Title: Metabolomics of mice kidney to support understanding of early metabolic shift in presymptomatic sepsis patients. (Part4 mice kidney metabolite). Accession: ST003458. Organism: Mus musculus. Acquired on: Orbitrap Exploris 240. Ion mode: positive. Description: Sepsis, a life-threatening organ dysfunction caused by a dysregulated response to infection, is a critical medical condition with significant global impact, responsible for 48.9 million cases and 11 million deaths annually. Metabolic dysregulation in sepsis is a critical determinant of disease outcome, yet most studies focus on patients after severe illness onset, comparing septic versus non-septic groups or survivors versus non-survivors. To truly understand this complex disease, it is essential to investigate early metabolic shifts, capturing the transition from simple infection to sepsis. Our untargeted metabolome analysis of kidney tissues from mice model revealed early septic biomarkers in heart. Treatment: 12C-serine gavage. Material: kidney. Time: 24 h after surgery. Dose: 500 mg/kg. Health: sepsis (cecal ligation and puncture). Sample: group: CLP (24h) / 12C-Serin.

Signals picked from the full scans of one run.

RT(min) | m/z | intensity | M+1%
7.02 | 627.551 | 1.5e6 | -
7.02 | 390.740 | 1.3e6 | -
7.02 | 772.383 | 1.2e6 | 101
7.02 | 727.755 | 9.0e5 | 107
7.02 | 113.060 | 8.4e5 | -
7.02 | 340.163 | 6.8e5 | -
7.02 | 522.792 | 6.6e5 | 57
7.02 | 423.275 | 6.4e5 | -
7.02 | 227.212 | 6.2e5 | -
7.02 | 789.432 | 4.5e5 | -
7.02 | 693.349 | 3.5e5 | 80
7.03 | 736.865 | 2.7e6 | 96
7.03 | 659.351 | 2.1e6 | -
7.03 | 659.552 | 2.1e6 | -
7.03 | 659.752 | 1.4e6 | -
7.03 | 659.151 | 1.2e6 | -
7.03 | 549.793 | 7.9e5 | -
7.03 | 346.234 | 7.8e5 | -
7.03 | 386.205 | 7.6e5 | -
7.03 | 914.158 | 6.8e5 | -
7.03 | 627.751 | 6.7e5 | -
7.03 | 540.341 | 6.0e5 | 75
7.03 | 829.433 | 5.9e5 | 65
7.03 | 829.684 | 5.8e5 | -
7.03 | 914.490 | 5.0e5 | -
7.03 | 522.625 | 4.8e5 | 133
7.03 | 750.766 | 4.7e5 | 101
7.03 | 659.953 | 4.7e5 | -
7.03 | 317.125 | 4.4e5 | -
7.03 | 747.220 | 4.3e5 | -
7.03 | 368.216 | 4.3e5 | -
7.03 | 491.579 | 4.2e5 | 79
7.04 | 629.953 | 2.7e6 | -
7.04 | 630.153 | 2.1e6 | -
7.04 | 364.223 | 2.1e6 | 20
7.04 | 778.766 | 2.1e6 | -
7.04 | 786.939 | 2.0e6 | 135
7.04 | 299.140 | 1.5e6 | -
7.04 | 787.690 | 1.5e6 | -
7.04 | 629.752 | 1.4e6 | 19
